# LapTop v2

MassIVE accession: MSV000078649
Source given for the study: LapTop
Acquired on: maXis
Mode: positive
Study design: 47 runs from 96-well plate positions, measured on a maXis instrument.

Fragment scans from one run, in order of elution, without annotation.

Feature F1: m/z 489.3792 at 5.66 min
91.057 = 35
95.085 = 35
127.073 = 43
135.042 = 57
141.068 = 38
143.111 = 36
145.099 = 36
146.057 = 36
156.099 = 46
159.078 = 37
172.141 = 38
175.120 = 40
185.132 = 36
189.044 = 36
191.094 = 38
197.218 = 55
235.136 = 36
236.126 = 42
240.982 = 38
268.154 = 50
307.095 = 36
363.211 = 36
386.867 = 41
391.205 = 36
469.333 = 45
470.344 = 45
487.301 = 100
487.334 = 81

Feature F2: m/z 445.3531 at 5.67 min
95.086 = 48
103.057 = 49
109.103 = 48
112.049 = 49
121.067 = 54
133.102 = 45
135.116 = 48
137.102 = 55
166.085 = 46
173.050 = 46
173.131 = 77
181.104 = 53
183.118 = 56
191.144 = 47
200.122 = 100
209.049 = 47
217.095 = 51
219.116 = 58
219.145 = 51
222.155 = 52
264.991 = 46
265.131 = 46
269.135 = 48
315.192 = 51
319.237 = 46
347.192 = 54
367.184 = 49
443.246 = 48

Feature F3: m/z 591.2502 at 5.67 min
105.032 = 21
123.095 = 8
135.077 = 8
143.121 = 8
159.059 = 8
159.119 = 9
163.075 = 39
171.101 = 21
207.100 = 8
225.102 = 8
227.129 = 9
267.152 = 14
305.168 = 8
307.095 = 100
308.095 = 26
319.231 = 8
335.183 = 9
363.221 = 17
377.232 = 11
405.180 = 8
419.225 = 10
421.221 = 11
432.274 = 8
499.373 = 11
529.295 = 9
588.404 = 14
589.344 = 16
589.403 = 46

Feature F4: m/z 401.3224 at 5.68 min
131.097 = 45
133.097 = 58
153.023 = 37
159.132 = 38
165.074 = 44
173.042 = 41
175.141 = 44
181.064 = 46
183.112 = 44
185.105 = 44
187.059 = 42
190.125 = 43
195.109 = 38
207.113 = 37
223.096 = 42
237.111 = 45
245.127 = 44
249.257 = 38
251.050 = 39
262.150 = 41
274.152 = 38
279.104 = 48
283.261 = 100
284.269 = 84
307.156 = 38
357.163 = 39
383.215 = 40
383.881 = 48

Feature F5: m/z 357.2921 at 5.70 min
48.986 = 68
78.062 = 83
98.980 = 80
104.909 = 97
105.025 = 73
105.072 = 86
109.036 = 88
124.997 = 69
135.028 = 97
135.084 = 100
142.076 = 61
145.102 = 63
153.114 = 58
175.078 = 58
186.075 = 97
189.068 = 73
198.143 = 53
210.848 = 76
211.174 = 75
219.072 = 64
247.193 = 71
251.242 = 64
286.211 = 69
296.934 = 76
315.789 = 69
316.185 = 76
355.169 = 64
355.321 = 80

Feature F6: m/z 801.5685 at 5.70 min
91.058 = 38
119.084 = 49
135.082 = 46
149.097 = 45
165.130 = 34
201.130 = 32
207.138 = 48
227.127 = 44
249.108 = 43
249.151 = 44
293.209 = 49
307.154 = 37
333.207 = 38
382.234 = 33
417.263 = 41
435.229 = 40
437.244 = 49
463.269 = 33
503.339 = 36
515.339 = 44
543.398 = 100
549.326 = 34
565.312 = 38
595.349 = 50
613.364 = 46
739.434 = 39
798.539 = 49
799.473 = 51

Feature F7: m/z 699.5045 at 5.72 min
111.098 = 22
133.100 = 29
227.137 = 25
263.198 = 37
293.214 = 25
332.189 = 28
357.156 = 24
359.221 = 30
359.260 = 29
361.200 = 42
365.129 = 43
385.223 = 28
421.256 = 24
477.252 = 23
487.286 = 25
509.315 = 29
511.341 = 100
512.341 = 32
515.362 = 30
574.393 = 23
607.434 = 24
629.445 = 26
651.369 = 27
681.433 = 49
682.436 = 37
684.457 = 30
696.400 = 31
697.418 = 59

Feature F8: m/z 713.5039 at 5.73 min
123.079 = 8
171.120 = 9
203.188 = 9
213.116 = 10
227.128 = 14
251.165 = 9
255.175 = 10
260.168 = 11
261.157 = 9
273.185 = 9
281.171 = 10
283.151 = 11
319.198 = 9
365.137 = 57
366.140 = 100
367.143 = 53
368.144 = 28
372.172 = 10
389.249 = 11
398.202 = 11
401.267 = 13
456.214 = 11
505.307 = 14
523.295 = 13
695.397 = 10
709.398 = 8
710.403 = 8
711.409 = 64

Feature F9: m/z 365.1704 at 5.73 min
77.880 = 35
91.056 = 38
105.031 = 100
106.034 = 42
108.046 = 41
118.906 = 34
121.077 = 33
121.106 = 29
123.046 = 42
145.061 = 34
147.118 = 32
149.097 = 44
163.115 = 53
164.803 = 41
165.025 = 38
169.886 = 31
179.002 = 62
180.003 = 37
186.127 = 33
203.027 = 31
204.042 = 41
209.089 = 45
262.859 = 37
290.279 = 32
307.111 = 29
353.097 = 32
363.210 = 33
363.235 = 48

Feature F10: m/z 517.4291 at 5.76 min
97.114 = 43
105.068 = 36
121.104 = 42
123.134 = 46
151.074 = 39
167.103 = 37
171.105 = 38
173.091 = 35
181.120 = 44
186.143 = 42
203.143 = 42
205.075 = 37
209.115 = 54
251.095 = 41
261.127 = 40
261.182 = 37
263.178 = 37
279.190 = 40
293.209 = 35
333.208 = 64
363.205 = 45
365.190 = 40
399.226 = 53
401.231 = 35
450.288 = 71
461.283 = 36
515.329 = 57
515.369 = 100

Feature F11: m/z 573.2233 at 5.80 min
125.094 = 30
135.096 = 27
135.118 = 27
145.100 = 32
149.058 = 39
159.090 = 28
163.119 = 28
181.126 = 33
189.090 = 26
189.131 = 28
191.104 = 30
193.115 = 30
213.129 = 30
233.078 = 69
233.147 = 41
238.931 = 27
262.114 = 37
283.152 = 34
305.131 = 44
318.218 = 27
335.151 = 41
335.192 = 34
349.237 = 29
381.097 = 69
385.231 = 100
451.135 = 35
571.307 = 47
571.357 = 63

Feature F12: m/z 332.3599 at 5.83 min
56.084 = 8
91.055 = 16
92.059 = 12
107.095 = 6
108.087 = 7
113.127 = 11
114.954 = 11
119.080 = 8
143.016 = 9
147.901 = 8
149.193 = 7
151.081 = 9
159.014 = 9
160.992 = 10
161.941 = 7
174.006 = 11
186.097 = 10
190.133 = 8
193.859 = 8
213.004 = 8
240.270 = 100
241.146 = 7
241.273 = 34
270.055 = 7
317.201 = 10
330.346 = 9

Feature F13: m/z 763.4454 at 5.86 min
141.096 = 2
146.982 = 8
163.070 = 2
164.995 = 2
221.056 = 8
273.192 = 2
321.145 = 22
322.146 = 2
365.139 = 13
366.141 = 4
419.275 = 3
421.233 = 100
421.332 = 2
422.235 = 20
423.237 = 4
423.281 = 2
503.276 = 3
759.439 = 2
761.422 = 3

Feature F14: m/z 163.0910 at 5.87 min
45.984 = 5
85.981 = 8
94.004 = 10
105.032 = 100
105.054 = 6
106.039 = 13
123.037 = 5

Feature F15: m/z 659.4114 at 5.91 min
123.119 = 3
131.095 = 3
135.109 = 5
136.089 = 3
137.135 = 3
145.100 = 4
147.119 = 3
151.137 = 3
159.079 = 4
163.070 = 5
163.111 = 4
165.087 = 3
201.133 = 5
215.183 = 3
241.164 = 4
243.101 = 14
244.101 = 5
271.164 = 4
317.212 = 4
318.200 = 5
319.226 = 5
365.136 = 100
366.138 = 22
393.316 = 5
453.330 = 5
473.290 = 3
623.425 = 4
657.435 = 5

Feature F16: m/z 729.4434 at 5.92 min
111.078 = 28
147.128 = 18
157.087 = 32
163.107 = 31
171.099 = 24
185.106 = 18
191.108 = 24
193.122 = 19
221.121 = 19
365.139 = 32
367.337 = 18
381.097 = 23
385.278 = 19
387.244 = 20
390.190 = 22
391.272 = 26
403.241 = 24
415.265 = 29
463.293 = 19
469.353 = 100
470.358 = 32
513.329 = 26
517.307 = 25
669.449 = 24
709.434 = 23
726.373 = 25
727.392 = 26
729.449 = 51

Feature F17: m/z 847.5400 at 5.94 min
107.085 = 29
163.113 = 30
171.102 = 48
187.110 = 29
263.118 = 26
347.092 = 31
353.221 = 26
365.107 = 37
365.135 = 26
366.145 = 27
388.225 = 32
405.137 = 49
429.172 = 56
430.184 = 27
497.307 = 47
505.329 = 27
507.279 = 24
509.331 = 25
591.223 = 100
592.224 = 52
659.362 = 80
660.371 = 37
661.393 = 28
685.416 = 96
686.415 = 26
808.044 = 28
845.433 = 26
845.524 = 27

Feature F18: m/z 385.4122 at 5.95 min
83.097 = 9
95.086 = 10
117.068 = 8
123.119 = 8
145.078 = 8
147.012 = 7
155.015 = 6
158.946 = 7
176.150 = 9
179.854 = 12
186.127 = 7
187.151 = 9
193.123 = 8
196.125 = 8
219.183 = 8
224.106 = 7
245.065 = 7
294.281 = 7
298.107 = 7
305.128 = 8
324.326 = 100
325.324 = 29
326.326 = 9
339.235 = 7
340.191 = 8
351.202 = 7
353.187 = 9
355.182 = 8

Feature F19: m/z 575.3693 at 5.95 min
104.061 = 22
111.081 = 22
125.098 = 25
156.977 = 22
163.115 = 21
170.909 = 24
171.114 = 23
174.103 = 23
183.106 = 23
193.119 = 23
209.112 = 34
225.108 = 23
243.108 = 25
262.157 = 25
267.122 = 32
279.034 = 23
331.186 = 56
335.217 = 33
353.168 = 24
365.133 = 70
386.272 = 26
387.212 = 30
432.727 = 22
461.249 = 40
573.300 = 54
573.319 = 49
573.337 = 45
573.399 = 100

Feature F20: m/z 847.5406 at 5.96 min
98.035 = 9
185.043 = 20
207.100 = 9
227.130 = 10
243.080 = 12
245.136 = 15
293.172 = 10
313.274 = 18
347.094 = 39
365.102 = 13
391.214 = 10
395.213 = 9
405.140 = 19
406.133 = 12
429.172 = 70
430.176 = 9
497.308 = 27
498.308 = 9
509.322 = 11
591.226 = 100
592.228 = 24
659.359 = 38
660.367 = 10
685.410 = 54
686.412 = 27
845.471 = 11
845.517 = 11
845.573 = 12

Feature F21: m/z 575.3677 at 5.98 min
67.066 = 27
133.103 = 28
163.115 = 25
186.143 = 23
187.091 = 24
188.921 = 26
195.095 = 25
209.077 = 36
211.093 = 27
227.127 = 36
267.156 = 23
293.197 = 24
307.187 = 35
328.167 = 26
331.186 = 25
335.187 = 36
347.173 = 24
349.300 = 23
365.139 = 36
390.260 = 27
431.285 = 24
504.110 = 24
555.401 = 26
556.412 = 24
572.390 = 34
573.344 = 54
573.358 = 43
573.410 = 100

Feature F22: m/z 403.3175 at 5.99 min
105.066 = 60
106.032 = 64
110.852 = 56
119.084 = 51
141.027 = 53
147.118 = 84
152.122 = 57
155.044 = 54
159.112 = 59
164.097 = 64
175.968 = 56
181.077 = 51
189.126 = 60
189.900 = 61
193.007 = 91
197.134 = 63
209.120 = 80
215.072 = 59
217.793 = 86
233.120 = 64
236.108 = 67
251.154 = 50
260.877 = 57
272.318 = 59
343.202 = 100
355.695 = 79
385.262 = 73
386.296 = 54

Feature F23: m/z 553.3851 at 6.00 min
95.089 = 20
96.926 = 21
107.051 = 20
125.095 = 33
139.133 = 20
161.094 = 29
165.091 = 97
166.092 = 35
171.101 = 40
189.128 = 24
193.123 = 31
198.112 = 22
206.175 = 22
211.095 = 23
220.179 = 20
228.130 = 24
245.071 = 23
245.191 = 35
247.130 = 24
291.198 = 66
365.167 = 23
365.226 = 20
369.228 = 22
372.120 = 19
407.228 = 24
519.844 = 19
533.346 = 21
551.359 = 100

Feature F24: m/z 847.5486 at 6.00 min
133.100 = 57
161.094 = 51
169.096 = 43
193.123 = 55
280.144 = 43
315.191 = 47
323.176 = 45
365.108 = 59
371.174 = 44
387.246 = 51
389.221 = 47
401.228 = 53
407.238 = 52
450.111 = 43
463.294 = 45
475.311 = 43
519.327 = 48
529.310 = 52
533.311 = 52
551.342 = 50
591.230 = 100
592.234 = 72
686.421 = 73
788.503 = 44
807.994 = 44
843.413 = 48
844.486 = 54
845.486 = 80

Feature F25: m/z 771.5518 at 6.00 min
137.056 = 53
138.105 = 53
171.057 = 59
177.087 = 68
210.140 = 57
227.131 = 57
233.082 = 100
243.115 = 61
243.133 = 76
271.159 = 57
277.208 = 72
287.134 = 68
359.180 = 69
365.126 = 71
371.165 = 86
403.265 = 53
429.266 = 70
479.243 = 53
493.342 = 58
507.283 = 72
673.483 = 65
685.374 = 74
750.479 = 67
767.446 = 55
769.449 = 86
769.465 = 72
769.486 = 58
769.615 = 54

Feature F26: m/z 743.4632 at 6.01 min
97.101 = 3
98.110 = 4
98.985 = 4
107.083 = 4
109.104 = 6
125.097 = 22
135.082 = 5
153.091 = 8
155.009 = 5
171.100 = 22
189.112 = 4
227.128 = 7
239.236 = 9
239.259 = 4
245.134 = 5
261.039 = 3
313.274 = 9
314.272 = 5
403.280 = 12
403.324 = 4
404.289 = 3
415.232 = 3
469.141 = 5
483.365 = 100
484.372 = 32
485.375 = 11
739.488 = 4
741.506 = 3

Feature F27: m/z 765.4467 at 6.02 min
95.088 = 6
107.086 = 8
125.095 = 20
126.102 = 11
171.106 = 7
176.990 = 9
203.053 = 11
227.128 = 7
241.170 = 7
245.146 = 6
249.108 = 6
283.018 = 100
284.021 = 10
285.026 = 6
315.199 = 6
415.218 = 17
483.366 = 15
484.375 = 9
487.219 = 6
505.352 = 43
506.349 = 19
507.362 = 9
523.355 = 22
524.368 = 9
595.291 = 14
707.455 = 6
763.396 = 8
763.444 = 11

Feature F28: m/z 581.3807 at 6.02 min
89.048 = 13
105.068 = 21
107.054 = 13
107.081 = 20
110.127 = 14
119.083 = 20
128.084 = 15
131.088 = 13
147.085 = 14
149.057 = 14
171.107 = 35
191.900 = 14
211.094 = 54
227.128 = 15
228.126 = 15
233.172 = 14
301.139 = 67
302.146 = 18
320.104 = 14
353.194 = 25
371.237 = 37
372.243 = 21
391.204 = 40
393.221 = 56
394.221 = 19
437.217 = 23
578.360 = 20
579.316 = 100

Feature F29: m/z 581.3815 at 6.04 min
125.096 = 2
171.103 = 2
184.073 = 3
211.099 = 4
301.141 = 100
302.144 = 23
303.145 = 3
391.215 = 4
393.227 = 6
437.214 = 3
579.312 = 7

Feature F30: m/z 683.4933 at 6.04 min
121.100 = 37
126.066 = 29
136.052 = 32
171.066 = 61
171.117 = 42
184.074 = 55
184.105 = 30
193.128 = 43
205.122 = 50
218.080 = 46
227.132 = 39
243.122 = 38
287.153 = 29
371.182 = 34
375.201 = 30
393.651 = 29
403.237 = 62
403.272 = 66
419.225 = 75
459.268 = 31
499.322 = 29
541.307 = 30
597.320 = 80
627.359 = 33
637.342 = 52
651.917 = 36
680.426 = 37
681.431 = 100
